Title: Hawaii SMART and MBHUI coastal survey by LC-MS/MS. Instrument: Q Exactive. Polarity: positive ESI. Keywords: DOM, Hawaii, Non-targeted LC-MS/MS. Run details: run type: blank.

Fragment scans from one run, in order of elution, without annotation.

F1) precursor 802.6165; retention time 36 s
Ion m/z	RA
140.0683	100.0
681.5428	96.3
802.6180	44.3
417.2976	39.8
715.5512	22.0
740.6152	10.3
377.3047	7.5
685.5353	7.0
339.2899	6.7
95.0860	6.4
605.5541	5.5
341.3052	5.4
622.6225	4.6
81.0704	4.0

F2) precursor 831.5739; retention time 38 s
Ion m/z	RA
553.2815	100.0
831.5781	79.6
552.2729	17.8
465.2296	10.5
421.2390	10.4
494.2690	8.4
479.2434	7.4
449.2730	3.5
651.6482	3.3
435.2560	3.1
407.2241	3.1
480.2533	2.9
509.2898	2.3
507.2751	2.1

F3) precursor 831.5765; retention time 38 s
Ion m/z	RA
553.2815	100.0
831.5781	83.3
552.2737	16.1
421.2398	10.5
465.2289	9.6
494.2668	8.0
479.2447	7.6
449.2713	3.6
651.6475	3.4
480.2514	3.1
507.2748	2.5

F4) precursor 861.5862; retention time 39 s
Ion m/z	RA
583.2917	100.0
861.5890	91.5
582.2849	26.4
476.2574	17.9
437.2343	13.4
549.2883	7.8
565.2814	7.7
421.2413	7.3
523.2735	6.9
509.2560	6.9
567.2944	6.8
493.2649	5.7
465.2660	5.6
491.2458	5.5

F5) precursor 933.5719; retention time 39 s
Ion m/z	RA
503.2444	100.0
567.2587	38.7
655.2811	38.0
933.5783	19.5
519.2404	16.7
568.2684	15.2
595.2579	13.8
637.2676	13.3
465.2293	13.0
581.2407	12.3
654.2869	11.9
551.2625	10.2
623.2504	9.3
553.2847	9.1

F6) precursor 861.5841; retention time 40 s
Ion m/z	RA
583.2928	100.0
861.5875	88.6
582.2843	25.8
476.2569	23.9
437.2342	11.0
549.2867	9.2
421.2402	8.5
523.2712	7.0
565.2847	6.9
509.2603	6.2
465.2673	5.8
494.2702	4.9
567.3011	4.4
539.2690	4.3

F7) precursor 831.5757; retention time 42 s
Ion m/z	RA
831.5781	100.0
553.2817	90.5
552.2744	16.2
184.0737	13.5
421.2402	9.5
465.2281	9.4
494.2700	7.1
479.2468	6.9
651.6495	3.7
507.2792	2.9
480.2547	2.7
86.0972	2.5
449.2744	2.5
407.2245	2.4

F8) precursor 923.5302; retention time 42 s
Ion m/z	RA
645.2316	100.0
551.2056	48.1
537.2273	30.5
923.5322	23.3
595.1942	22.6
627.2204	13.1
569.2170	9.0
601.2419	8.1
523.2114	4.3
95.0862	3.7
585.2214	3.4
584.2122	3.2
537.1525	3.0
586.8195	2.8

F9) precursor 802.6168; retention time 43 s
Ion m/z	RA
140.0683	100.0
681.5428	98.0
417.2976	36.7
802.6178	33.5
715.5524	19.3
740.6165	8.8
685.5387	8.1
377.3047	6.5
184.0735	3.6
122.0580	3.5
699.5569	3.3
653.5481	2.5
399.2887	2.5
436.3779	2.4

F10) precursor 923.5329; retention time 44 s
Ion m/z	RA
645.2319	100.0
551.2052	44.2
537.2266	38.6
923.5328	26.3
595.1963	22.5
569.2147	11.5
627.2173	9.5
601.2418	7.3
613.2363	5.3
95.0856	2.4
782.1644	2.4
586.2164	2.4
519.2332	2.2
310.1634	2.1

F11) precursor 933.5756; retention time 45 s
Ion m/z	RA
503.2448	100.0
655.2802	69.8
567.2591	50.9
568.2673	27.9
519.2401	27.3
637.2639	24.1
595.2538	22.8
933.5812	21.9
623.2522	19.7
581.2410	19.2
566.2486	16.4
551.2622	14.4
654.2720	14.4
535.2321	11.2

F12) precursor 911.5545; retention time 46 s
Ion m/z	RA
557.2526	100.0
633.2604	26.9
601.2436	24.3
911.5496	15.4
514.2357	13.8
539.1993	12.8
556.2388	10.0
632.2582	6.9
95.0860	5.0
583.1981	4.7
81.0707	4.0
775.5610	3.6
615.2242	3.4
469.5078	3.3

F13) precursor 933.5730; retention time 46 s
Ion m/z	RA
503.2440	100.0
655.2782	52.8
567.2587	49.6
519.2407	28.3
595.2562	26.0
933.5773	20.1
568.2635	18.2
623.2498	16.7
551.2661	16.5
581.2388	15.1
637.2662	14.5
566.2485	14.1
621.2699	11.7
465.2280	10.4

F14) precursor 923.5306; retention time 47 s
Ion m/z	RA
645.2314	100.0
537.2264	80.0
551.2045	43.8
923.5374	25.8
595.1926	24.0
601.2408	11.3
569.2157	11.1
627.2203	9.9
81.0704	6.4
497.2282	5.4
95.0863	4.5
613.2350	4.1
786.5479	4.1
79.0552	3.9

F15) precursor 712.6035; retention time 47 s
Ion m/z	RA
236.1494	100.0
712.6078	99.1
474.3785	38.1
456.3677	20.1
144.1021	16.4
95.0861	4.1
460.3608	4.1
162.1130	4.0
470.3845	3.9
488.3972	3.7
523.4722	3.4
109.1018	2.7
442.3531	2.2
237.1526	2.2

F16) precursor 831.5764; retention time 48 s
Ion m/z	RA
831.5777	100.0
553.2813	94.0
552.2748	17.5
421.2407	11.1
465.2278	8.7
479.2452	8.0
494.2673	8.0
651.6467	4.2
509.2889	3.6
480.2558	2.5
581.3135	2.4
787.5512	2.4
493.2623	2.4
407.2244	2.2

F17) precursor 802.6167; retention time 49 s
Ion m/z	RA
140.0683	100.0
681.5428	92.5
417.2976	33.7
802.6189	32.9
715.5519	21.4
740.6162	7.8
377.3052	6.6
685.5383	5.8
339.2895	4.5
605.5469	3.8
95.0861	3.7
399.2879	3.0
699.5522	2.7
341.3056	2.7

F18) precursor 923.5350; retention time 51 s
Ion m/z	RA
645.2312	100.0
537.2263	98.9
551.2062	46.7
923.5374	29.6
595.1954	18.5
627.2174	14.4
569.2118	10.6
613.2372	9.5
601.2400	7.0
95.0863	4.4
81.0706	4.3
904.2602	3.9
683.6872	3.8
272.2004	3.6

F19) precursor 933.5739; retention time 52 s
Ion m/z	RA
503.2448	100.0
655.2786	64.6
519.2383	43.6
567.2592	41.6
595.2553	25.7
568.2700	24.5
581.2402	20.0
637.2700	18.5
623.2540	18.2
933.5771	17.6
901.5466	13.3
563.2260	13.0
551.2642	11.8
481.2217	10.8

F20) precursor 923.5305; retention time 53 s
Ion m/z	RA
537.2267	100.0
645.2312	86.7
551.2046	38.1
595.1953	19.9
923.5390	19.6
613.2413	9.3
569.2177	9.0
627.2208	8.6
601.2399	4.9
669.6777	4.2
684.3276	3.8
434.7927	3.8
81.0705	3.5
833.0319	3.4

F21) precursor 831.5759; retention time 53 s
Ion m/z	RA
831.5778	100.0
553.2815	88.3
552.2736	16.3
421.2388	10.6
465.2285	9.1
479.2413	7.8
494.2677	7.3
651.6486	3.3
581.3123	3.0
449.2721	2.9
480.2525	2.5
109.1015	2.2
507.2787	2.2
787.5558	2.1

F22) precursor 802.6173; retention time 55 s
Ion m/z	RA
140.0683	100.0
681.5427	97.6
802.6191	37.2
417.2975	36.6
715.5538	22.4
740.6166	8.8
685.5387	7.3
377.3049	6.5
341.3055	5.5
339.2897	4.8
399.2891	4.3
95.0861	4.2
605.5558	3.5
122.0582	3.2

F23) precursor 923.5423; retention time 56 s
Ion m/z	RA
537.2261	100.0
645.2305	75.7
551.2047	32.2
923.5439	18.4
613.2407	15.0
595.1941	13.6
569.2199	12.7
95.0857	7.3
627.2182	6.5
522.2000	5.1
601.2410	4.0
775.5327	4.0
314.2808	3.9
514.2344	3.5

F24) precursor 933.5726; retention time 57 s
Ion m/z	RA
503.2444	100.0
655.2766	68.5
519.2387	50.7
567.2590	45.4
595.2552	30.8
568.2682	29.6
581.2373	28.2
623.2500	25.0
933.5757	21.9
901.5462	19.5
637.2660	15.8
563.2273	15.6
481.2222	13.1
537.2520	12.4

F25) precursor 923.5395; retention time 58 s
Ion m/z	RA
537.2260	100.0
645.2330	50.8
551.2057	22.5
923.5392	18.7
595.1943	12.0
569.2167	8.0
601.2458	7.5
613.2430	6.7
627.2224	5.7
165.9235	3.1
706.4102	3.1
81.0708	3.1
95.0857	2.6
122.9571	2.5

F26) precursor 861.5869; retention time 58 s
Ion m/z	RA
583.2921	100.0
861.5884	89.4
476.2571	27.6
582.2841	25.2
437.2325	13.3
509.2510	10.4
549.2858	9.6
494.2708	8.4
421.2371	7.1
495.2396	6.4
479.2441	5.9
567.2930	5.7
505.2497	5.3
95.0865	4.9

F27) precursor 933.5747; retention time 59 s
Ion m/z	RA
503.2450	100.0
655.2773	70.6
519.2400	45.0
567.2593	37.6
581.2395	29.2
595.2567	29.2
623.2506	27.9
568.2676	27.5
933.5790	23.5
901.5495	17.7
637.2681	14.6
563.2266	13.9
537.2503	13.7
550.2581	11.5

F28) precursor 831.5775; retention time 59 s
Ion m/z	RA
831.5776	100.0
553.2813	89.7
552.2733	16.3
465.2275	8.8
421.2396	8.2
479.2434	8.1
494.2682	7.7
449.2715	3.1
509.2923	2.6
787.5475	2.5
651.6465	2.3
507.2776	2.2
480.2532	2.2
581.3126	2.1

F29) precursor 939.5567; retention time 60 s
Ion m/z	RA
629.2374	100.0
553.2218	70.8
661.2635	46.0
939.5588	35.9
567.2393	26.3
552.2161	26.1
611.2235	13.3
570.2218	13.3
617.2729	12.3
601.2357	9.0
514.2379	8.0
543.2268	7.7
643.2442	7.3
585.2521	6.8

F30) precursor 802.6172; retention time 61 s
Ion m/z	RA
681.5429	100.0
140.0683	88.3
802.6195	35.0
417.2977	33.4
715.5520	17.7
740.6141	9.1
685.5404	7.2
377.3049	5.4
95.0860	5.0
341.3046	4.6
339.2901	4.6
605.5525	4.2
436.3815	3.8
81.0706	3.5

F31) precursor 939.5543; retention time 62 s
Ion m/z	RA
629.2361	100.0
553.2204	69.4
661.2643	53.1
939.5622	35.2
552.2163	30.4
567.2336	23.6
611.2230	16.6
570.2248	13.9
514.2321	13.4
535.2100	13.2
617.2712	11.6
585.2502	11.5
573.2458	11.4
447.2531	10.9

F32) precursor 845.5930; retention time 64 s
Ion m/z	RA
845.5923	100.0
567.3018	52.5
566.2987	19.3
549.2867	18.4
523.2706	12.2
619.5232	11.9
827.5703	9.1
801.5681	6.1
479.2426	5.9
503.2463	5.1
521.2959	3.9
81.0706	3.5
257.2881	3.0
221.0930	2.5

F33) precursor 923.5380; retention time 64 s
Ion m/z	RA
645.2318	100.0
537.2264	75.9
551.2054	41.6
923.5357	31.2
595.1949	20.1
569.2142	13.4
627.2220	12.1
601.2438	11.2
613.2439	8.4
226.9510	4.7
700.5530	4.4
787.6181	4.0
586.2201	3.2
90.9770	3.0

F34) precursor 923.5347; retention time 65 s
Ion m/z	RA
537.2273	100.0
645.2329	92.2
551.2063	47.4
923.5361	27.9
595.1972	23.5
601.2435	8.9
613.2350	8.0
627.2221	7.6
90.9772	7.1
643.0265	6.5
806.9142	6.1
158.9648	6.0
555.2319	5.8
334.2345	5.4

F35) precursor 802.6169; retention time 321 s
Ion m/z	RA
681.5427	100.0
140.0683	97.5
802.6152	35.1
417.2967	33.9
715.5549	18.6
184.0736	13.3
685.5373	8.7
377.3052	7.4
740.6107	7.3
122.0580	5.2
313.1476	4.9
735.6232	4.2
287.7917	3.8
399.2890	3.6

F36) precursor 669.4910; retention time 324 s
Ion m/z	RA
669.4914	100.0
625.4632	12.3
115.0868	10.9
601.4525	5.9
313.1588	4.6
426.3498	3.7

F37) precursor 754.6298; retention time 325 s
Ion m/z	RA
754.6218	100.0
252.1441	94.5
184.0734	32.6
490.3715	29.2
516.3884	26.8
118.0864	24.5
498.3764	18.3
472.3646	17.9
146.9821	7.7
428.3728	7.6
216.1257	6.3
86.0973	5.9
236.1496	4.9
95.0855	4.3

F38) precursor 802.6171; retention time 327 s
Ion m/z	RA
681.5430	100.0
140.0683	98.0
417.2980	41.0
802.6168	39.8
715.5525	14.0
740.6206	8.1
377.3057	7.9
184.0733	7.2
685.5368	5.9
122.0578	5.2
699.5436	4.6
399.2848	3.8
436.3776	2.8
345.2787	2.1

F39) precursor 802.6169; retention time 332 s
Ion m/z	RA
140.0683	100.0
681.5426	95.2
802.6182	35.9
417.2978	33.9
715.5491	17.7
184.0736	12.6
740.6169	10.1
685.5382	6.6
377.3049	5.8
699.5573	3.1
399.2890	3.0
436.3795	3.0
122.0582	2.9
114.0894	2.4

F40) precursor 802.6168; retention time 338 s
Ion m/z	RA
140.0683	100.0
681.5428	96.8
802.6174	40.7
417.2977	35.1
715.5493	17.3
184.0733	15.8
740.6168	10.1
685.5416	7.3
377.3051	5.4
699.5526	3.3
122.0578	3.2
86.0969	2.8
399.2891	2.3
653.5453	2.2

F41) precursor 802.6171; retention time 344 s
Ion m/z	RA
140.0682	100.0
681.5428	94.2
802.6165	35.5
417.2975	33.8
184.0734	16.7
715.5497	16.2
685.5390	7.9
740.6171	7.9
377.3053	7.5
122.0577	4.5
86.0969	3.7
399.2882	3.5
699.5524	2.6
436.3783	2.5

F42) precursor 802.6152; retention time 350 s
Ion m/z	RA
140.0683	100.0
681.5428	99.5
802.6182	36.7
417.2978	36.0
184.0734	33.8
715.5497	19.9
740.6188	9.2
685.5392	8.5
377.3049	7.5
86.0969	5.9
699.5482	3.9
122.0582	3.4
399.2884	3.2
436.3788	2.5

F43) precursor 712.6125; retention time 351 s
Ion m/z	RA
236.1492	100.0
712.6074	98.5
474.3788	35.5
456.3680	24.9
144.1020	16.7
523.4727	8.9
184.0733	6.7
488.3929	6.4
95.0861	4.6
162.1126	4.2
460.3607	4.2
470.3830	3.6
81.0706	3.1
109.1016	3.0

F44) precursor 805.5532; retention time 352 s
Ion m/z	RA
805.5596	100.0
184.0734	58.6
86.0970	12.3
185.0771	7.1
252.1439	5.5
236.1499	4.5
761.5317	3.6
124.9998	3.4
608.5703	3.3
777.5675	3.2
787.5510	3.1
684.5521	3.0
581.3116	3.0
567.2969	2.6

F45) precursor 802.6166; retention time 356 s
Ion m/z	RA
681.5432	100.0
140.0683	95.0
802.6190	39.3
184.0735	37.3
417.2978	36.8
715.5488	16.6
740.6149	9.7
685.5374	9.1
341.3046	5.9
377.3047	5.9
86.0971	5.0
339.2900	4.9
95.0860	4.8
605.5511	4.7

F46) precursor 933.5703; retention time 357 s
Ion m/z	RA
503.2443	100.0
655.2770	62.4
519.2392	44.4
567.2599	33.8
568.2668	27.7
595.2583	26.9
581.2396	24.0
623.2495	23.2
933.5741	18.1
901.5479	17.5
637.2676	17.3
563.2285	15.7
537.2502	14.6
481.2244	11.2

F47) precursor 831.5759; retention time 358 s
Ion m/z	RA
553.2819	100.0
831.5771	91.5
184.0735	60.8
552.2736	16.5
465.2286	10.6
86.0969	9.9
421.2404	9.4
494.2703	8.6
479.2437	8.1
185.0773	6.9
125.0006	5.6
651.6458	3.8
449.2711	3.2
813.5639	2.5

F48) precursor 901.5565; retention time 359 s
Ion m/z	RA
605.2397	100.0
545.2183	81.2
623.2491	49.0
591.2612	36.6
531.2400	23.9
573.2139	18.0
563.2688	15.8
517.2247	15.7
499.2127	14.5
529.2231	14.1
559.2332	7.4
485.2339	6.9
515.2460	6.0
501.2332	5.0

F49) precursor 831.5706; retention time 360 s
Ion m/z	RA
553.2815	100.0
831.5776	86.7
184.0735	40.9
552.2744	16.0
421.2394	9.0
494.2661	7.7
465.2273	7.6
479.2444	6.5
86.0970	5.9
651.6487	4.3
185.0772	4.1
81.0705	4.0
507.2795	3.5
449.2730	3.0

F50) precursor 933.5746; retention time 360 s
Ion m/z	RA
503.2443	100.0
655.2753	54.2
519.2405	44.4
567.2598	30.6
595.2541	27.7
581.2390	23.4
623.2502	21.4
901.5417	20.1
933.5683	19.8
568.2646	19.2
637.2654	13.7
550.2542	10.3
563.2280	10.2
481.2250	9.3

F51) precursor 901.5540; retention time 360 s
Ion m/z	RA
605.2399	100.0
545.2188	77.1
623.2491	51.4
591.2617	38.6
531.2405	25.0
563.2698	17.8
517.2241	15.7
573.2127	14.7
499.2132	13.5
529.2230	12.7
559.2338	10.3
515.2466	8.1
485.2349	5.9
535.2350	5.0

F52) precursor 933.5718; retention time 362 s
Ion m/z	RA
503.2449	100.0
655.2772	71.1
519.2393	57.0
567.2596	36.1
623.2513	29.9
581.2386	28.0
568.2666	26.7
595.2543	26.6
933.5765	22.4
537.2482	17.7
637.2647	16.4
563.2273	15.3
901.5500	14.7
465.2290	12.1

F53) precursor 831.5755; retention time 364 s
Ion m/z	RA
553.2815	100.0
831.5775	82.1
552.2742	16.6
184.0732	12.0
421.2399	10.3
465.2281	9.1
479.2452	8.5
494.2663	6.7
651.6464	3.7
449.2720	3.4
480.2544	3.3
509.2896	2.8
524.2437	2.2
407.2245	2.2

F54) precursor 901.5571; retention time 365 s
Ion m/z	RA
605.2397	100.0
545.2183	82.0
623.2490	49.9
591.2607	47.7
531.2397	32.4
563.2690	21.5
517.2244	18.0
573.2136	16.3
499.2115	13.0
529.2234	13.0
559.2354	12.8
515.2467	10.0
485.2339	7.4
535.2339	6.0

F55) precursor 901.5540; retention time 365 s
Ion m/z	RA
605.2399	100.0
545.2184	78.9
623.2490	52.7
591.2610	48.9
531.2397	36.1
563.2690	24.0
517.2229	16.3
529.2225	15.4
573.2134	14.3
559.2339	13.6
499.2130	13.3
515.2460	10.7
485.2344	7.5
535.2339	6.8

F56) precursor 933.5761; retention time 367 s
Ion m/z	RA
503.2448	100.0
655.2788	45.5
519.2395	37.6
567.2604	29.5
581.2404	27.1
595.2578	22.3
568.2654	21.1
933.5823	20.1
623.2500	16.8
537.2523	12.4
637.2633	11.8
901.5408	11.1
563.2272	11.1
481.2216	9.5

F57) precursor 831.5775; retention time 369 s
Ion m/z	RA
553.2814	100.0
831.5778	77.0
552.2734	18.3
421.2396	8.9
494.2688	8.6
465.2291	8.3
479.2445	7.2
449.2703	3.7
184.0736	3.7
651.6458	3.1
480.2501	2.9
507.2740	2.8
407.2233	2.8
509.2936	2.6

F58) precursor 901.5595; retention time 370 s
Ion m/z	RA
605.2395	100.0
545.2181	77.6
591.2608	57.6
623.2508	49.6
531.2394	33.1
563.2693	26.3
559.2341	16.3
517.2242	15.9
529.2231	14.4
499.2142	14.2
573.2130	13.8
515.2448	12.0
485.2332	9.1
503.2475	8.3

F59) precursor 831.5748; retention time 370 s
Ion m/z	RA
553.2813	100.0
831.5769	73.5
552.2727	18.5
421.2389	11.0
465.2295	9.9
479.2433	8.8
494.2667	8.5
184.0733	5.3
449.2719	3.6
651.6485	3.5
480.2540	2.9
407.2237	2.5

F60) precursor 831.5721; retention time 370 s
Ion m/z	RA
553.2811	100.0
831.5775	67.2
552.2739	17.2
421.2391	9.3
465.2294	8.8
479.2444	8.7
494.2677	8.2
184.0740	4.1
651.6445	3.2
449.2690	2.7
480.2547	2.1
435.2549	2.1
407.2242	2.1
507.2738	2.1

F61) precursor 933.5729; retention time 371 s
Ion m/z	RA
503.2445	100.0
655.2776	56.8
519.2401	35.4
567.2586	30.1
568.2685	23.2
581.2379	22.3
623.2499	21.5
595.2558	21.2
933.5718	17.3
901.5532	12.5
481.2231	11.0
465.2285	10.7
550.2568	10.7
537.2473	10.5

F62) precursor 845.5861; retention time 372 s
Ion m/z	RA
845.5941	100.0
567.2989	74.3
566.2931	22.4
549.2880	20.1
523.2670	13.3
479.2435	12.0
421.2402	7.1
827.5807	6.9
493.2595	6.2
801.5654	5.8
507.2772	4.5
91.9526	4.4
407.2234	4.2
494.2664	4.1

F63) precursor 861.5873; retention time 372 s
Ion m/z	RA
583.2928	100.0
861.5867	98.4
476.2576	25.2
582.2802	20.5
437.2329	13.1
565.2808	11.5
523.2717	11.0
549.2852	10.3
493.2613	8.7
421.2402	8.4
492.2517	7.9
670.8060	7.7
509.2557	6.7
429.3213	5.7

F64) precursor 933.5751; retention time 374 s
Ion m/z	RA
503.2446	100.0
655.2787	39.6
519.2395	28.2
581.2386	24.9
567.2587	22.6
595.2552	20.8
623.2536	19.0
933.5762	16.8
568.2678	14.5
537.2526	13.1
901.5527	13.1
563.2289	11.2
481.2250	8.6
637.2644	7.3

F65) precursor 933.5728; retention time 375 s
Ion m/z	RA
503.2448	100.0
655.2766	52.1
567.2596	32.4
519.2367	32.1
595.2538	25.2
581.2409	21.4
568.2649	17.7
563.2285	15.8
933.5738	15.7
623.2524	15.0
465.2310	11.3
551.2689	11.1
637.2610	10.8
537.2498	9.9

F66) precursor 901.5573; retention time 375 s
Ion m/z	RA
605.2399	100.0
545.2181	79.8
591.2606	66.5
623.2505	57.5
531.2394	42.1
563.2687	31.1
573.2134	19.3
559.2336	19.0
517.2245	17.7
499.2133	17.4
529.2238	16.1
515.2437	12.8
485.2328	10.4
535.2339	6.9

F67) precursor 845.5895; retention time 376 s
Ion m/z	RA
845.5921	100.0
567.2989	85.8
566.2957	23.4
549.2861	22.5
421.2384	13.0
523.2701	12.3
827.5819	9.8
479.2438	9.7
521.2872	6.5
801.5630	6.4
493.2602	6.1
494.2629	5.7
422.2431	5.2
712.7841	4.6

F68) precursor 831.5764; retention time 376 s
Ion m/z	RA
553.2812	100.0
831.5777	68.2
552.2742	19.1
421.2408	9.5
465.2286	8.6
479.2441	8.0
494.2674	7.2
184.0741	3.6
449.2702	2.8
651.6452	2.6
480.2507	2.5
507.2751	2.2
407.2238	2.0

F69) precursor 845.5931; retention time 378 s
Ion m/z	RA
845.5921	100.0
567.3002	73.1
566.2898	22.9
549.2905	18.3
523.2709	13.5
479.2480	10.9
827.5790	9.5
421.2411	8.1
494.2682	6.2
495.2790	6.2
493.2616	5.9
619.5187	4.8
505.2507	4.6
665.6532	4.0

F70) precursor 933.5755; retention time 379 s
Ion m/z	RA
503.2445	100.0
655.2780	39.2
519.2393	29.2
581.2401	19.1
567.2582	18.4
568.2666	14.6
933.5751	14.2
623.2519	12.8
595.2566	11.3
465.2280	9.2
637.2602	9.2
901.5378	8.9
481.2228	8.6
537.2460	7.8

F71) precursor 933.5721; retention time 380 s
Ion m/z	RA
503.2449	100.0
655.2769	35.8
519.2404	30.9
567.2583	24.0
595.2545	20.3
623.2515	17.2
581.2402	16.4
568.2700	11.7
933.5822	11.3
901.5518	10.4
637.2625	10.4
481.2217	8.9
654.2833	8.4
537.2485	7.4

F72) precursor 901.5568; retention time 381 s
Ion m/z	RA
605.2396	100.0
545.2182	68.8
591.2610	60.1
623.2505	51.2
531.2397	35.9
563.2672	32.7
559.2334	15.4
517.2232	13.9
573.2144	13.3
499.2127	12.8
515.2453	11.7
529.2240	11.0
485.2344	10.6
503.2473	6.4

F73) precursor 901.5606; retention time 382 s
Ion m/z	RA
605.2396	100.0
545.2182	76.0
591.2610	63.8
623.2500	50.7
531.2391	43.6
563.2667	30.4
517.2239	17.0
515.2446	16.1
499.2133	15.4
559.2328	15.2
573.2148	14.9
529.2226	13.2
485.2355	11.3
501.2294	6.3

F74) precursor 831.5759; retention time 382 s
Ion m/z	RA
553.2814	100.0
831.5779	74.5
552.2745	17.4
465.2302	9.8
421.2391	9.4
479.2434	8.3
494.2669	6.6
184.0729	4.6
651.6503	4.1
407.2258	3.2
449.2705	2.1

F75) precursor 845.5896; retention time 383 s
Ion m/z	RA
845.5919	100.0
567.2996	73.0
566.2917	29.6
549.2934	17.7
523.2707	15.7
479.2472	8.4
493.2586	7.2
421.2401	5.8
507.2739	5.8
568.2994	5.3
827.5756	5.1
586.0503	4.5
495.2766	4.1
569.3076	4.1

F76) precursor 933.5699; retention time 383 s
Ion m/z	RA
503.2450	100.0
655.2775	35.0
519.2401	21.3
567.2594	16.1
581.2391	15.7
568.2682	15.1
623.2543	14.9
595.2543	14.9
933.5773	13.2
637.2651	10.2
465.2278	8.3
563.2311	8.1
481.2237	7.7
654.2778	7.7

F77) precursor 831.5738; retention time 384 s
Ion m/z	RA
553.2813	100.0
831.5779	74.7
552.2734	16.0
421.2384	8.9
465.2265	8.9
479.2433	8.8
494.2652	7.0
184.0724	4.0
449.2702	3.5
480.2542	2.9
651.6531	2.7
422.2506	2.3
407.2245	2.3

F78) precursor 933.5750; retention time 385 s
Ion m/z	RA
503.2447	100.0
655.2780	28.2
519.2395	22.3
567.2583	19.4
581.2380	16.2
595.2553	14.7
933.5771	14.3
623.2485	11.0
568.2686	9.6
901.5447	9.6
465.2281	9.6
637.2661	8.7
551.2641	8.3
563.2285	7.3

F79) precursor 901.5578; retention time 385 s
Ion m/z	RA
605.2394	100.0
545.2183	78.0
591.2612	71.5
623.2501	52.3
531.2406	44.2
563.2681	28.1
517.2256	18.8
573.2131	17.7
559.2343	15.6
515.2456	15.3
529.2231	13.4
499.2137	13.1
485.2357	10.1
503.2493	6.5

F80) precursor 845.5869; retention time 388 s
Ion m/z	RA
845.5919	100.0
567.2985	81.9
566.2914	30.3
549.2878	20.5
523.2684	16.9
479.2456	10.6
493.2596	7.6
421.2419	7.0
494.2679	5.1
801.5730	4.6
521.2946	4.2
495.2763	3.7
109.1016	3.0
388.3831	2.8

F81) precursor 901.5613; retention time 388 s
Ion m/z	RA
605.2397	100.0
545.2184	78.6
591.2602	66.5
531.2396	48.2
623.2510	44.2
563.2678	30.9
559.2336	19.9
517.2235	16.8
573.2128	16.4
529.2226	14.2
515.2457	14.2
499.2123	13.7
485.2347	9.9
503.2497	8.5

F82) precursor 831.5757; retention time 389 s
Ion m/z	RA
553.2810	100.0
831.5778	79.4
552.2739	14.5
465.2295	9.7
494.2691	9.5
421.2388	8.7
184.0735	6.8
479.2448	6.8
651.6512	4.3
509.2900	3.2
81.0706	3.2
507.2774	3.2
407.2248	3.0
787.5515	2.8

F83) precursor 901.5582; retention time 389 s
Ion m/z	RA
605.2396	100.0
545.2185	73.1
591.2604	66.2
623.2502	50.5
531.2392	42.1
563.2678	34.5
559.2333	17.9
573.2141	16.0
517.2225	14.9
499.2128	13.1
515.2448	12.4
529.2239	12.4
485.2361	12.2
503.2480	9.0

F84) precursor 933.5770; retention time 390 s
Ion m/z	RA
503.2444	100.0
655.2781	31.3
519.2394	24.1
567.2592	22.9
581.2406	15.6
568.2668	13.7
595.2553	13.5
933.5737	13.0
637.2614	10.3
623.2503	9.7
537.2482	8.2
465.2287	7.6
901.5436	7.1
621.2657	6.4

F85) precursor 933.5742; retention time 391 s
Ion m/z	RA
503.2444	100.0
655.2772	35.7
519.2397	21.8
567.2583	19.7
581.2399	14.0
595.2597	13.9
933.5743	13.9
568.2675	13.2
623.2502	9.8
465.2299	8.1
901.5384	6.9
481.2222	6.9
637.2645	6.7
654.2871	6.2

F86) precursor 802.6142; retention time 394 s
Ion m/z	RA
140.0683	100.0
681.5427	95.0
802.6163	32.8
417.2971	32.5
715.5513	17.2
622.6115	10.1
740.6160	7.4
341.3050	6.9
95.0861	6.6
339.2894	6.2
377.3063	5.4
685.5303	5.4
184.0737	5.2
383.3526	4.4

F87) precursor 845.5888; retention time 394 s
Ion m/z	RA
845.5926	100.0
567.2996	87.6
566.2896	27.5
549.2876	22.8
523.2693	15.8
493.2618	10.5
421.2424	7.6
479.2470	6.8
521.2908	6.6
495.2743	5.8
827.5836	4.6
505.2552	4.4
494.2660	4.1
461.2411	3.9

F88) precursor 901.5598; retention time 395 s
Ion m/z	RA
605.2396	100.0
591.2605	74.0
545.2184	71.0
623.2513	48.2
531.2398	44.9
563.2683	27.8
559.2356	20.7
573.2126	14.4
529.2230	14.2
517.2228	13.4
515.2435	12.3
499.2118	12.2
485.2332	11.7
503.2480	10.7

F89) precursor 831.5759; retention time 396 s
Ion m/z	RA
553.2815	100.0
831.5775	82.1
552.2731	18.6
421.2388	9.7
465.2278	9.2
479.2451	8.7
494.2672	6.5
184.0734	4.8
651.6500	4.3
449.2722	3.7
480.2548	3.2
407.2231	2.4
435.2584	2.2

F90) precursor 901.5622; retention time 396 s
Ion m/z	RA
605.2397	100.0
545.2186	89.9
591.2607	85.8
531.2403	56.8
623.2516	54.3
563.2676	34.9
559.2346	22.2
517.2232	17.8
573.2116	17.5
515.2447	17.3
499.2120	16.0
529.2224	12.5
485.2345	11.4
503.2527	10.5

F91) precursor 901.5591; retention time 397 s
Ion m/z	RA
605.2397	100.0
545.2184	82.2
591.2603	79.1
623.2513	53.9
531.2398	49.6
563.2677	35.4
559.2348	20.8
515.2452	19.0
517.2253	16.8
573.2136	15.5
499.2131	14.6
529.2228	13.7
485.2358	10.4
503.2496	9.3
